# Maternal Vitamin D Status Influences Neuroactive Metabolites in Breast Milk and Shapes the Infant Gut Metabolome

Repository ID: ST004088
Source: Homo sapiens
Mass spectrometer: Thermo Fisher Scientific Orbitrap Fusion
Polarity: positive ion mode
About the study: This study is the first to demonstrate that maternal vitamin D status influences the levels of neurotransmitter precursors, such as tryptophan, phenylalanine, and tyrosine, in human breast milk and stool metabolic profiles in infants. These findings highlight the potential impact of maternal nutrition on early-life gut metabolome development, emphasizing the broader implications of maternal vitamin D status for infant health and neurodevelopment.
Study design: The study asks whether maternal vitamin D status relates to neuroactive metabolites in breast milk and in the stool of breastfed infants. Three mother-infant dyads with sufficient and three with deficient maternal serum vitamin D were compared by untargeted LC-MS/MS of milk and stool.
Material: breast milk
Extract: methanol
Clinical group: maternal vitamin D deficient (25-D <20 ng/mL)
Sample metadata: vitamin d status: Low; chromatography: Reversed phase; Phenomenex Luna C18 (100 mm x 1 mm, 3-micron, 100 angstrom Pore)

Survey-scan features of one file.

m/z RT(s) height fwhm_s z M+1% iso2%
257.175 797 2.0e4 10 - - -
296.034 797 1.4e4 12 - - -
180.110 798 1.2e4 15 - - -
147.080 799 8.4e4 15 - - -
548.363 799 3.9e4 10 1 26 -
273.167 799 3.7e4 13 1 19 -
296.243 799 3.4e4 11 1 13 -
576.394 799 2.6e4 7 1 24 -
531.337 799 3.5e4 10 1 28 -
372.304 799 1.9e4 5 - - -
406.248 800 1.2e4 9 - - -
371.301 801 7.8e4 16 - - -
458.332 801 2.0e4 9 - - -
371.261 801 1.9e4 6 - - -
371.361 801 1.2e4 2 - - -
413.274 802 3.2e4 13 1 24 -
114.073 802 3.2e4 98 - - -
371.266 802 1.4e4 6 - - -
201.976 802 1.5e4 28 - - -
430.301 803 3.0e4 14 - - -
171.102 803 1.3e4 4 - - -
371.345 805 1.4e4 6 - - -
400.254 805 1.1e4 27 - - -
592.389 807 3.4e4 10 1 27 -
265.164 807 1.4e4 18 - - -
165.983 807 1.6e4 34 - - -
372.304 808 1.4e4 5 - - -
171.102 808 1.2e4 32 - - -
295.212 809 1.6e4 14 - - -
575.363 809 3.3e4 10 1 29 -
372.303 809 1.5e4 2 - - -
620.421 809 1.5e4 9 - - -
131.086 810 1.6e4 13 - - -
111.081 810 1.6e4 37 - - -
185.117 810 1.2e4 18 - - -
371.341 810 1.8e4 10 - - -
502.358 811 1.7e4 13 - - -
372.302 811 1.4e4 10 - - -
157.134 812 1.3e4 13 - - -
201.976 812 1.2e4 5 - - -
474.327 812 3.4e4 13 - - -
457.300 812 3.0e4 12 1 24 -
142.123 813 1.3e4 40 - - -
217.107 813 4.1e4 10 - - -
239.089 813 1.5e4 10 - - -
247.013 813 1.2e4 44 - - -
371.329 816 7.1e4 31 - - -
150.091 817 1.2e4 13 - - -
619.389 817 2.1e4 10 - - -
636.415 818 2.8e4 9 - - -
220.133 818 1.3e4 9 - - -
252.217 819 1.2e4 24 - - -
259.118 820 2.1e4 9 - - -
322.186 820 1.6e4 9 - - -
339.238 820 1.3e4 13 - - -
299.110 820 1.2e4 6 - - -
191.091 820 2.0e4 7 - - -
173.081 820 1.6e4 14 - - -
165.048 821 2.5e4 13 - - -
294.155 821 1.9e4 7 - - -
212.128 821 1.9e4 10 - - -
149.096 821 1.5e4 12 - - -
546.384 821 1.4e4 14 - - -
277.128 822 3.2e4 8 - - -
518.353 822 2.9e4 13 1 30 -
501.326 822 2.9e4 12 1 30 -
195.102 822 5.6e4 13 1 14 -
240.159 822 1.4e4 9 - - -
201.976 823 1.3e4 19 - - -
332.212 824 1.8e4 8 2 36 -
117.070 825 6.4e4 17 1 10 -
345.227 825 1.6e4 9 - - -
383.264 827 1.3e4 16 - - -
371.301 827 6.9e4 15 1 24 -
243.088 828 1.8e4 7 - - -
371.362 829 1.2e4 13 - - -
562.379 830 3.1e4 12 1 32 -
372.304 830 1.5e4 4 - - -
545.352 831 2.8e4 13 1 39 -
354.225 831 1.6e4 9 - - -
590.410 831 1.1e4 14 - - -
372.304 833 1.9e4 4 - - -
400.290 833 1.2e4 12 - - -
211.097 835 1.9e4 11 - - -
371.301 836 7.0e4 9 - - -
371.348 836 1.1e4 7 - - -
283.050 836 3.0e4 8 - - -
284.058 836 2.9e4 9 - - -
286.058 837 2.4e4 7 - - -
171.102 837 1.2e4 6 - - -
376.238 837 1.1e4 6 - - -
107.070 839 1.5e4 50 - - -
634.436 839 1.3e4 13 - - -
220.141 839 1.3e4 8 - - -
606.405 839 3.0e4 10 - - -
589.378 839 2.8e4 12 1 29 -
185.115 839 1.7e4 12 - - -
163.133 840 7.4e4 34 1 11 -
427.290 840 1.8e4 14 - - -
201.976 840 1.3e4 11 - - -
219.138 840 7.4e4 9 - - -
444.316 840 1.5e4 17 - - -
165.983 845 1.7e4 34 - - -
371.344 846 1.5e4 5 - - -
223.133 846 3.8e4 19 1 14 -
371.292 847 1.3e4 12 - - -
633.404 847 2.3e4 12 - - -
165.091 848 4.1e4 11 - - -
471.316 849 1.8e4 14 - - -
253.107 849 1.8e4 10 - - -
270.079 849 1.6e4 7 - - -
271.118 850 2.7e4 9 - - -
157.122 850 1.8e4 10 - - -
163.039 850 1.6e4 12 - - -
272.079 850 1.5e4 7 - - -
211.133 851 9.2e4 8 1 12 -
488.342 851 2.0e4 14 - - -
269.071 851 1.4e4 7 - - -
371.265 851 1.3e4 3 - - -
185.117 851 1.3e4 41 - - -
235.133 851 1.2e4 14 - - -
229.143 852 2.4e4 10 - - -
371.301 852 7.3e4 16 - - -
339.220 852 2.5e4 10 - - -
371.365 854 1.6e4 7 - - -
213.149 856 2.1e4 11 - - -
372.304 856 1.8e4 4 - - -
241.143 856 1.6e4 23 - - -
515.342 857 1.7e4 13 - - -
570.339 857 1.2e4 7 - - -
292.202 858 2.9e4 8 1 20 -
371.263 858 1.6e4 5 - - -
371.227 858 1.9e4 4 - - -
371.401 858 1.2e4 22 - - -
171.102 859 1.2e4 4 - - -
372.304 859 1.7e4 3 - - -
369.746 861 1.5e4 11 - - -
219.538 861 1.2e4 27 - - -
371.329 861 6.4e4 15 - - -
361.233 861 3.3e4 12 - - -
532.368 861 1.9e4 14 1 41 -
371.301 862 6.9e4 12 1 28 -
286.165 862 1.5e4 8 - - -
164.107 862 1.3e4 10 - - -
198.149 863 3.6e4 9 - - -
576.395 863 1.9e4 15 - - -
361.735 863 1.3e4 11 - - -
354.285 863 6.5e4 12 1 16 -
326.254 863 1.7e4 11 - - -
331.209 864 4.6e4 13 - - -
383.246 864 1.6e4 11 2 38 -
148.019 864 1.5e4 347 - - -
207.124 866 2.6e4 12 - - -
559.368 866 2.0e4 13 - - -
371.300 867 6.0e4 10 - - -
371.300 869 7.3e4 4 1 25 -
214.180 871 3.3e4 6 - - -
603.394 872 1.6e4 14 1 40 -
228.136 872 4.7e4 7 - - -
127.016 873 3.9e4 8 - - -
213.160 873 1.7e4 9 - - -
201.976 873 1.5e4 45 - - -
205.060 873 4.1e4 8 - - -
371.300 874 6.1e4 4 1 25 -
620.420 874 2.0e4 12 1 32 -
185.117 875 1.2e4 15 - - -
371.265 876 1.7e4 12 - - -
371.300 876 5.9e4 3 1 23 -
368.264 877 1.2e4 16 - - -
372.304 878 1.4e4 3 - - -
165.983 879 2.0e4 33 - - -
323.206 879 1.9e4 16 - - -
345.188 880 1.2e4 14 - - -
647.420 882 1.7e4 13 - - -
185.117 882 1.1e4 13 - - -
196.133 883 1.5e4 13 - - -
130.123 884 3.8e4 13 - - -
371.336 884 2.3e4 4 - - -
346.227 884 2.6e4 12 - - -
371.291 885 1.4e4 15 - - -
371.261 886 1.4e4 7 - - -
123.080 886 1.2e4 43 - - -
371.301 888 7.5e4 17 1 25 -
201.976 889 1.2e4 2 - - -
144.138 891 5.0e4 13 1 11 -
201.976 891 1.4e4 13 - - -
368.241 891 2.4e4 12 2 42 -
156.138 891 1.2e4 16 - - -
152.016 892 3.6e4 11 - - -
372.304 894 1.5e4 2 - - -
165.983 896 1.9e4 12 - - -
390.254 896 1.3e4 12 - - -
185.117 897 1.2e4 10 - - -
185.117 899 1.3e4 35 - - -
371.366 900 1.6e4 9 - - -
298.074 901 1.4e4 7 - - -
300.074 901 1.4e4 7 - - -
297.066 902 1.3e4 8 - - -
371.265 902 1.6e4 11 - - -
301.061 903 2.4e4 6 - - -
147.065 905 8.9e4 256 1 9 -
372.304 905 1.7e4 6 - - -
269.175 906 2.6e4 9 - - -
371.344 906 1.9e4 15 - - -
371.329 907 7.3e4 37 - - -
363.165 907 2.2e4 9 - - -
371.301 910 6.6e4 13 1 26 -
371.227 911 1.8e4 7 - - -
274.274 912 3.7e4 8 - - -
541.982 912 1.7e4 57 - - -
634.436 912 1.2e4 10 - - -
371.292 912 1.5e4 13 - - -
500.956 914 2.1e4 172 - - -
201.976 916 1.3e4 15 - - -
371.300 917 6.3e4 8 1 27 -
125.096 919 5.6e4 19 - - -
301.285 921 1.9e4 7 - - -
371.227 921 1.7e4 10 - - -
372.304 922 1.6e4 9 - - -
371.365 922 1.4e4 31 - - -
192.077 922 1.3e4 10 - - -
545.978 923 1.6e4 147 - - -
152.995 923 1.9e4 445 - - -
403.092 926 3.4e4 15 1 33 -
309.206 926 1.4e4 7 - - -
200.237 928 2.2e4 9 - - -
371.293 928 1.7e4 5 - - -
156.138 928 1.4e4 15 - - -
384.295 929 3.5e4 14 - - -
200.165 929 1.6e4 12 - - -
371.262 929 1.3e4 3 - - -
389.251 930 3.6e4 13 - - -
367.269 930 9.5e4 13 1 23 -
502.956 930 1.3e4 133 - - -
412.327 931 2.9e4 13 1 21 -
371.301 931 6.2e4 12 1 30 -
543.983 932 3.6e4 150 - - -
225.112 932 1.2e4 11 - - -
136.018 932 1.7e4 5 - - -
371.264 933 1.7e4 8 - - -
390.254 933 1.2e4 11 - - -
338.254 934 1.3e4 9 - - -
293.196 935 2.6e4 17 - - -
288.253 936 1.4e4 12 - - -
135.117 936 1.1e4 16 - - -
117.070 938 2.7e4 10 - - -
179.107 939 3.4e4 14 1 14 -
136.040 940 1.2e4 3 - - -
138.028 941 2.3e4 19 - - -
136.018 941 6.2e4 8 - - -
137.019 941 3.1e4 17 - - -
398.275 941 1.2e4 14 - - -
373.136 942 8.7e4 9 1 17 -
327.113 942 8.5e4 6 1 14 -
255.064 942 3.6e4 8 - - -
137.021 942 6.1e4 16 - - -
229.040 942 5.7e4 9 1 10 -
109.011 943 1.5e4 19 - - -
255.039 943 1.3e4 9 - - -
139.021 944 2.9e4 18 - - -
371.301 945 4.9e4 4 1 34 -
136.033 945 1.6e4 10 - - -
381.248 946 1.4e4 15 - - -
111.522 947 2.2e4 53 - - -
123.080 947 1.1e4 20 - - -
371.344 947 1.1e4 7 - - -
288.290 948 4.9e4 17 1 18 -
140.053 949 1.7e4 36 - - -
244.263 950 1.5e4 12 - - -
207.095 950 1.2e4 8 - - -
178.159 951 1.4e4 10 - - -
123.080 952 1.1e4 3 - - -
371.289 952 1.2e4 4 - - -
371.300 953 4.8e4 5 - - -
123.080 956 1.6e4 6 - - -
173.165 958 6.5e4 9 1 11 -
371.227 958 1.7e4 4 - - -
371.301 959 5.7e4 6 1 27 -
161.096 959 1.1e4 36 - - -
201.976 960 1.5e4 44 - - -
129.070 960 1.5e4 12 - - -
123.080 961 1.4e4 5 - - -
371.329 962 7.9e4 25 - - -
369.319 962 1.2e4 5 - - -
180.138 962 1.7e4 8 - - -
304.285 962 1.4e4 10 - - -
311.081 963 1.4e4 6 - - -
165.983 964 2.1e4 75 - - -
314.090 964 1.3e4 7 - - -
312.089 965 1.3e4 7 - - -
219.057 965 1.5e4 14 - - -
136.025 966 1.7e4 20 - - -
371.301 967 5.5e4 13 - - -
155.994 967 1.6e4 417 - - -
123.080 967 1.3e4 4 - - -
210.533 968 1.4e4 7 - - -
201.976 970 1.5e4 38 - - -
371.266 970 1.2e4 6 - - -
136.025 970 1.6e4 11 - - -
170.154 971 2.2e4 9 - - -
371.363 971 1.8e4 9 - - -
186.185 972 2.8e4 2 - - -
371.262 972 1.4e4 5 - - -
372.304 974 1.4e4 10 - - -
371.292 974 1.3e4 6 - - -
117.070 976 9.5e4 10 1 10 -
162.103 976 7.4e4 16 - - -
237.148 977 1.5e4 13 - - -
244.191 979 4.1e4 9 1 16 -
369.319 979 1.3e4 4 - - -
226.180 980 4.1e4 9 1 19 -
371.301 981 6.5e4 6 1 26 -
403.092 981 3.6e4 12 - - -
449.201 981 1.4e4 8 - - -
371.366 981 1.3e4 6 - - -
123.080 981 1.2e4 4 - - -
371.228 982 1.5e4 7 - - -
371.367 983 1.2e4 3 - - -
211.552 985 1.3e4 34 - - -
180.138 987 2.3e4 8 - - -
165.983 987 2.2e4 38 - - -
140.079 987 1.5e4 15 - - -
371.337 988 2.3e4 12 - - -
371.345 988 1.2e4 6 - - -
112.520 988 1.1e4 9 - - -
217.957 989 8.3e4 62 - - -
148.087 990 3.1e4 19 - - -
369.319 990 1.2e4 5 - - -
371.329 991 6.6e4 17 - - -
213.149 991 1.5e4 20 - - -
371.301 991 7.4e4 11 1 25 -
277.216 991 1.7e4 10 - - -
371.264 992 1.5e4 23 - - -
295.227 993 6.5e4 10 1 22 -
195.138 993 4.2e4 13 1 16 -
442.337 993 1.7e4 13 - - -
313.237 993 1.4e4 13 - - -
173.117 993 1.3e4 17 - - -
348.274 994 2.0e4 9 - - -
304.058 994 1.4e4 26 - - -
139.112 995 3.2e4 18 - - -
227.164 995 1.5e4 15 - - -
117.091 995 4.6e4 11 - - -
425.310 995 2.3e4 14 - - -
419.160 995 1.4e4 21 - - -
371.301 996 6.4e4 26 - - -
301.063 996 1.8e4 48 - - -
214.180 997 2.2e4 17 - - -
254.148 1000 1.6e4 38 - - -
186.131 1002 2.4e4 66 - - -
304.062 1002 3.0e4 59 - - -
201.976 1002 1.6e4 6 - - -
371.227 1003 1.9e4 4 - - -
584.457 1004 1.7e4 15 - - -
245.175 1005 1.1e4 13 - - -
371.264 1005 1.3e4 10 - - -
452.188 1006 3.6e4 7 - - -
145.557 1006 3.2e4 9 - - -
309.200 1006 1.9e4 8 2 36 -
371.293 1007 1.8e4 18 - - -
406.183 1007 1.2e4 7 - - -
295.085 1007 2.4e4 9 - - -
234.043 1007 2.1e4 10 - - -
332.092 1007 1.3e4 8 - - -
144.559 1008 6.4e4 9 - - -
143.559 1008 5.4e4 10 - - -
281.060 1008 5.3e4 11 - - -
229.120 1008 5.2e4 9 1 9 -
218.124 1008 5.0e4 6 2 18 -
208.191 1008 4.9e4 10 - - -
583.454 1008 4.0e4 15 - - -
165.072 1008 3.7e4 9 - - -
381.321 1008 3.0e4 6 - - -
135.573 1008 2.9e4 9 - - -
275.117 1008 2.6e4 10 - - -
220.122 1008 2.1e4 7 - - -
403.303 1008 2.0e4 8 1 36 -
286.087 1008 1.6e4 8 - - -
288.086 1008 1.4e4 10 - - -
234.206 1008 1.4e4 7 - - -
207.031 1008 1.3e4 9 - - -
145.061 1008 1.1e4 8 - - -
291.089 1009 8.7e4 9 1 12 60
219.124 1009 6.2e4 6 2 21 -
230.047 1009 6.0e4 9 - - -
434.232 1009 5.6e4 6 1 25 -
232.048 1009 4.9e4 10 - - -
210.138 1009 3.6e4 6 2 26 -
283.061 1009 3.2e4 10 - - -
166.070 1009 1.8e4 8 - - -
295.104 1009 1.3e4 9 - - -
285.057 1010 1.7e4 9 - - -
387.321 1010 1.5e4 8 - - -
372.304 1010 1.3e4 5 - - -
261.128 1010 1.1e4 10 - - -
351.238 1011 4.3e4 15 - - -
368.264 1011 2.7e4 13 - - -
396.295 1011 1.8e4 12 - - -
205.143 1011 1.7e4 8 - - -
150.037 1013 1.2e4 12 - - -
